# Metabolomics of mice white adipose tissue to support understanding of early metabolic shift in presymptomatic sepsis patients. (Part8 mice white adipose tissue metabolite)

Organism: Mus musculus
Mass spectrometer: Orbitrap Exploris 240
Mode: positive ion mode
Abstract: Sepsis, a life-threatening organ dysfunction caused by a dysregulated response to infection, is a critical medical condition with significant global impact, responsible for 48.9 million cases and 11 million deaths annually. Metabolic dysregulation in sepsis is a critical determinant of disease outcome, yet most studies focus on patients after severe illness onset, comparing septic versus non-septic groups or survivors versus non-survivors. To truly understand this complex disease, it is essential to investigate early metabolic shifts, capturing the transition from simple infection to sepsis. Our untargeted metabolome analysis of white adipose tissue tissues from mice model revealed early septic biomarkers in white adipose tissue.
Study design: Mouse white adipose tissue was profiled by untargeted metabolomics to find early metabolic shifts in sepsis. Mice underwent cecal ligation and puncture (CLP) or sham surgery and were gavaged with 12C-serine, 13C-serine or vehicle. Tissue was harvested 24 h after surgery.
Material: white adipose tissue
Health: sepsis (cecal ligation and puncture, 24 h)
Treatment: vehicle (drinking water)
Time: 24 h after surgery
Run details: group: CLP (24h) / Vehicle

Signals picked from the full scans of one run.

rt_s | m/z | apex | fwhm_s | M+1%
281 | 373.256 | 2.6e5 | 3 | -
281 | 700.411 | 2.5e5 | 7 | -
281 | 700.578 | 2.3e5 | 5 | -
281 | 375.236 | 2.2e5 | 3 | -
281 | 649.387 | 2.2e5 | 3 | -
281 | 649.052 | 4.8e5 | 3 | -
281 | 648.885 | 4.0e5 | 5 | 98
281 | 778.461 | 2.2e5 | 3 | -
281 | 282.142 | 2.1e5 | 3 | -
282 | 236.113 | 1.3e6 | 3 | -
282 | 258.095 | 1.1e6 | 3 | -
282 | 186.076 | 1.0e6 | 3 | -
282 | 138.055 | 5.1e5 | 3 | -
282 | 168.066 | 4.5e5 | 3 | -
282 | 334.161 | 2.2e5 | 3 | -
283 | 344.062 | 8.5e5 | 3 | -
283 | 265.085 | 6.6e5 | 3 | -
283 | 224.043 | 5.0e5 | 3 | -
283 | 387.212 | 3.6e5 | 3 | -
283 | 303.166 | 3.3e5 | 4 | -
283 | 124.053 | 1.2e6 | 3 | -
283 | 359.240 | 3.2e5 | 3 | -
284 | 418.266 | 4.2e5 | 3 | -
284 | 307.025 | 3.9e5 | 3 | -
284 | 79.042 | 2.1e5 | 3 | -
284 | 718.564 | 2.0e5 | 6 | -
285 | 215.139 | 1.9e6 | 4 | 13
285 | 416.262 | 6.0e5 | 3 | -
285 | 272.160 | 3.9e5 | 3 | -
285 | 203.103 | 2.1e5 | 3 | -
285 | 705.077 | 2.0e5 | 3 | -
285 | 251.106 | 1.6e6 | 3 | -
285 | 86.096 | 8.8e5 | 3 | -
285 | 374.240 | 3.3e5 | 3 | -
285 | 436.235 | 3.0e5 | 3 | -
285 | 362.220 | 2.5e5 | 3 | -
285 | 343.209 | 2.5e5 | 2 | -
285 | 318.166 | 2.4e5 | 5 | -
286 | 287.154 | 2.4e5 | 3 | -
286 | 330.166 | 2.1e5 | 3 | -
286 | 500.489 | 2.0e5 | 3 | -
286 | 573.299 | 1.9e5 | 3 | -
287 | 218.139 | 1.3e6 | 3 | 11
287 | 389.251 | 7.8e5 | 3 | -
287 | 267.134 | 6.9e5 | 3 | -
287 | 418.717 | 3.0e5 | 2 | -
287 | 292.169 | 2.7e5 | 2 | -
287 | 324.159 | 1.2e6 | 3 | 26
287 | 208.653 | 4.3e5 | 3 | -
287 | 324.195 | 2.5e5 | 3 | -
287 | 377.197 | 2.1e5 | 3 | -
287 | 258.145 | 1.9e5 | 3 | -
288 | 323.064 | 1.6e6 | 3 | 11
288 | 127.050 | 1.5e6 | 3 | -
288 | 303.145 | 1.5e6 | 3 | 18
288 | 233.113 | 1.2e6 | 3 | -
288 | 225.087 | 1.1e6 | 3 | -
288 | 166.072 | 6.0e5 | 3 | -
288 | 340.090 | 5.2e5 | 3 | -
288 | 225.027 | 4.8e5 | 3 | -
288 | 81.033 | 4.4e5 | 3 | -
288 | 300.084 | 4.2e5 | 3 | -
288 | 422.989 | 2.5e5 | 3 | -
288 | 98.984 | 2.4e5 | 2 | -
288 | 104.053 | 2.2e5 | 3 | -
288 | 345.046 | 2.0e5 | 2 | -
289 | 339.059 | 1.8e6 | 3 | -
289 | 488.265 | 1.8e6 | 3 | 45
289 | 372.206 | 4.6e5 | 3 | 44
289 | 414.246 | 4.1e5 | 3 | -
289 | 97.028 | 3.3e5 | 3 | -
289 | 348.177 | 3.3e5 | 3 | -
289 | 322.107 | 3.2e5 | 3 | -
289 | 276.156 | 3.2e5 | 3 | -
289 | 375.188 | 2.8e5 | 3 | -
289 | 340.198 | 2.2e5 | 3 | -
289 | 483.220 | 1.5e6 | 2 | -
289 | 229.155 | 1.1e6 | 3 | 13
289 | 530.305 | 6.3e5 | 3 | -
289 | 407.208 | 4.2e5 | 3 | -
289 | 264.095 | 3.7e5 | 3 | -
289 | 409.220 | 3.7e5 | 2 | -
289 | 72.044 | 3.1e5 | 3 | -
289 | 114.055 | 2.6e5 | 3 | -
289 | 290.135 | 2.2e5 | 3 | -
290 | 242.647 | 4.9e5 | 2 | -
290 | 408.711 | 3.0e5 | 3 | -
290 | 236.128 | 3.0e5 | 11 | 16
291 | 156.138 | 3.8e5 | 3 | -
291 | 311.124 | 1.0e6 | 3 | -
291 | 215.103 | 8.8e5 | 3 | -
291 | 238.093 | 3.6e5 | 2 | -
291 | 504.242 | 3.5e5 | 3 | -
291 | 121.065 | 2.7e5 | 2 | -
291 | 331.182 | 2.4e5 | 3 | -
291 | 575.315 | 2.1e5 | 3 | -
291 | 260.149 | 2.1e5 | 3 | -
292 | 261.090 | 8.7e5 | 4 | 11
292 | 279.101 | 8.2e5 | 4 | 9
292 | 359.265 | 6.2e5 | 3 | -
